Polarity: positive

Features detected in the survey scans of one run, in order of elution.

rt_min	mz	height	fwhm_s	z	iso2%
13.17	100.013	2.0e1	18	-	-
13.19	111.520	4.6e1	26	-	-
13.20	591.071	1.7e1	2	-	-
13.21	113.965	2.6e1	13	-	-
13.21	155.011	1.9e1	7	-	-
13.23	457.228	6.7e1	4	1	-
13.23	243.886	3.7e1	9	-	-
13.23	385.291	1.8e1	2	-	-
13.23	245.226	3.8e1	6	-	-
13.23	489.170	3.3e1	5	-	-
13.23	158.966	2.7e1	4	-	-
13.23	241.885	2.2e1	5	-	-
13.23	570.456	1.7e1	4	-	-
13.23	366.376	1.7e1	4	-	-
13.23	530.167	1.3e1	5	-	-
13.24	489.160	3.4e1	6	-	-
13.24	182.964	3.1e1	14	-	-
13.24	409.086	1.6e1	3	-	-
13.26	138.982	1.6e1	4	-	-
13.26	264.234	1.6e1	6	-	-
13.27	165.991	1.8e1	8	-	-
13.27	154.973	1.5e1	7	-	-
13.28	101.011	1.7e1	8	-	-
13.28	591.082	2.1e1	5	-	-
13.29	436.252	3.1e1	4	-	-
13.29	113.016	2.9e1	31	-	-
13.29	110.021	2.4e1	3	-	-
13.30	158.962	2.9e1	8	-	-
13.30	526.422	2.8e1	10	-	-
13.31	139.988	7.1e1	59	-	-
13.31	488.157	1.7e1	4	-	-
13.31	117.959	1.5e1	7	-	-
13.34	143.960	4.3e1	21	-	-
13.34	140.994	3.3e1	6	-	-
13.35	100.012	1.7e1	12	-	-
13.36	243.883	3.1e1	12	-	-
13.37	141.959	2.9e1	4	-	-
13.38	112.517	3.0e1	24	-	-
13.38	115.967	2.7e1	8	-	-
13.39	184.986	4.9e1	36	-	-
13.40	261.224	3.7e1	5	-	-
13.40	443.337	1.9e1	5	-	-
13.40	869.490	1.4e1	5	-	-
13.42	436.249	1.5e1	4	-	-
13.43	141.980	3.5e1	3	-	-
13.44	140.999	4.1e1	7	-	-
13.44	143.960	3.9e1	5	-	-
13.45	223.989	2.0e1	12	-	-
13.47	536.195	5.3e1	5	-	-
13.47	110.019	2.2e1	6	-	-
13.48	641.101	1.7e1	5	-	-
13.48	640.126	1.4e1	6	-	-
13.49	491.270	7.8e1	6	1	-
13.49	509.284	6.9e1	11	-	-
13.49	141.960	2.5e1	5	-	-
13.49	269.092	2.4e1	5	-	-
13.49	111.116	1.6e1	3	-	-
13.49	975.424	1.6e1	5	-	-
13.49	155.004	1.3e1	5	-	-
13.50	304.980	6.1e1	5	-	-
13.50	492.286	3.1e1	4	-	-
13.50	639.110	2.8e1	10	-	-
13.50	543.193	2.6e1	3	-	-
13.50	443.327	2.1e1	7	-	-
13.50	473.265	6.0e1	12	-	-
13.50	538.181	4.7e1	6	-	-
13.50	524.363	4.7e1	5	-	-
13.50	1018.439	4.1e1	8	-	-
13.50	532.341	2.9e1	4	-	-
13.50	579.190	2.7e1	5	-	-
13.50	693.181	2.0e1	7	-	-
13.51	1019.445	6.9e1	6	1	-
13.51	713.195	6.6e1	9	-	-
13.51	300.978	4.1e1	6	-	-
13.51	502.224	2.0e1	3	-	-
13.51	752.352	2.0e1	5	-	-
13.51	752.868	1.4e1	4	-	-
13.51	1529.756	1.4e1	5	-	-
13.52	271.095	7.1e1	13	-	-
13.52	536.178	6.6e1	8	-	-
13.52	780.308	4.2e1	10	-	-
13.52	1506.712	4.1e1	6	1	-
13.52	712.200	3.9e1	7	-	-
13.52	1121.375	3.5e1	9	-	-
13.52	781.316	3.5e1	7	-	-
13.52	1501.694	2.3e1	5	-	-
13.52	1470.758	1.4e1	4	-	-
13.53	514.316	5.3e1	5	-	-
13.53	338.278	3.4e1	7	-	-
13.53	781.807	3.1e1	6	-	-
13.53	510.731	2.4e1	4	-	-
13.53	539.680	2.4e1	6	-	-
13.53	1123.387	2.2e1	6	-	-
13.53	1050.409	2.1e1	4	-	-
13.53	1124.354	1.7e1	5	-	-
13.53	524.228	1.6e1	5	-	-
13.53	1531.639	1.5e1	4	-	-
13.54	529.366	7.8e1	5	-	-
13.54	304.970	6.5e1	7	-	-
13.54	918.504	4.5e1	6	-	-
13.54	709.201	3.5e1	7	-	-
13.54	1501.716	2.3e1	3	-	-
13.54	916.540	2.2e1	4	-	-
13.54	1027.414	1.6e1	10	-	-
13.55	1504.694	7.4e1	4	-	-
13.55	578.189	5.7e1	10	-	-
13.55	1505.731	5.6e1	4	-	-
13.55	291.608	5.1e1	12	-	-
13.55	514.309	4.3e1	9	1	-
13.55	521.220	3.7e1	10	-	-
13.55	543.186	2.1e1	7	-	-
13.55	223.984	1.6e1	4	-	-
13.56	1024.461	6.0e1	5	-	-
13.56	779.798	2.1e1	6	-	-
13.56	582.201	1.7e1	4	-	-
13.56	705.326	1.6e1	5	-	-
13.56	778.803	1.4e1	4	-	-
13.57	304.974	6.2e1	5	-	-
13.57	270.597	4.7e1	11	-	-
13.57	115.964	2.3e1	12	-	-
13.57	271.593	2.1e1	7	-	-
13.58	640.114	1.5e1	5	-	-
13.59	336.326	7.2e1	4	-	-
13.59	537.185	6.7e1	8	-	-
13.59	888.521	3.5e1	6	-	-
13.59	464.211	2.8e1	6	-	-
13.59	269.100	2.2e1	6	-	-
13.60	616.404	2.4e1	4	-	-
13.60	685.111	1.8e1	6	-	-
13.60	466.409	1.5e1	4	-	-
13.60	314.270	1.3e1	4	-	-
13.61	300.977	3.9e1	3	-	-
13.61	580.214	3.0e1	9	-	-
13.61	634.421	2.0e1	5	-	-
13.61	165.991	1.7e1	5	-	-
13.61	101.071	2.4e1	6	-	-
13.62	473.252	2.6e1	4	-	-
13.63	186.978	2.7e1	3	-	-
13.63	158.961	1.4e1	7	-	-
13.63	422.377	1.4e1	9	-	-
13.65	540.183	5.7e1	3	-	-
13.65	313.259	4.5e1	4	-	-
13.65	340.356	2.4e1	7	-	-
13.65	685.122	2.2e1	3	-	-
13.65	100.012	2.1e1	14	-	-
13.65	918.523	1.9e1	4	-	-
13.67	113.963	2.5e1	6	-	-
13.67	534.278	3.7e1	3	-	-
13.67	115.968	2.7e1	3	-	-
13.67	100.009	2.0e1	6	-	-
13.68	140.993	3.5e1	5	-	-
13.69	140.997	3.2e1	6	-	-
13.70	184.987	4.5e1	12	-	-
13.70	540.189	3.9e1	3	-	-
13.70	117.957	1.3e1	11	-	-
13.71	878.622	1.7e1	4	-	-
13.72	110.019	1.7e1	5	-	-
13.72	263.236	3.7e1	11	-	-
13.73	491.172	3.2e1	5	1	-
13.74	158.969	2.0e1	5	-	-
13.75	277.219	7.6e1	5	-	-
13.75	333.137	4.8e1	5	-	-
13.76	443.328	2.2e1	15	-	-
13.76	599.392	1.9e1	5	-	-
13.76	493.172	1.8e1	5	-	-
13.78	607.247	7.1e1	4	1	-
13.78	482.328	4.8e1	3	-	-
13.78	165.989	1.8e1	7	-	-
13.78	607.257	5.3e1	4	-	-
13.78	145.953	2.5e1	4	-	-
13.78	834.603	1.9e1	3	-	-
13.78	101.072	1.9e1	8	-	-
13.79	435.247	2.9e1	13	-	-
13.80	545.384	4.3e1	3	-	-
13.80	223.988	2.4e1	6	-	-
13.81	742.475	2.8e1	4	-	-
13.82	417.236	7.5e1	9	-	-
13.82	186.978	3.6e1	11	-	-
13.82	540.450	1.9e1	4	-	-
13.82	686.439	1.4e1	5	-	-
13.83	491.169	2.7e1	2	-	-
13.83	482.400	2.1e1	5	-	-
13.83	113.964	1.6e1	4	-	-
13.84	140.997	3.8e1	5	-	-
13.84	496.418	3.3e1	3	-	-
13.84	451.365	2.0e1	4	-	-
13.84	617.405	1.5e1	7	-	-
13.85	473.347	3.2e1	3	-	-
13.86	142.993	1.9e1	14	-	-
13.86	241.889	1.7e1	6	-	-
13.88	407.330	1.7e1	3	-	-
13.88	138.975	1.4e1	3	-	-
13.89	186.982	2.9e1	3	-	-
13.89	319.283	2.2e1	4	-	-
13.89	100.013	2.2e1	11	-	-
13.89	394.346	2.1e1	3	-	-
13.89	113.968	1.4e1	3	-	-
13.90	364.335	3.4e1	4	-	-
13.90	465.259	2.2e1	3	-	-
13.91	115.966	2.7e1	45	-	-
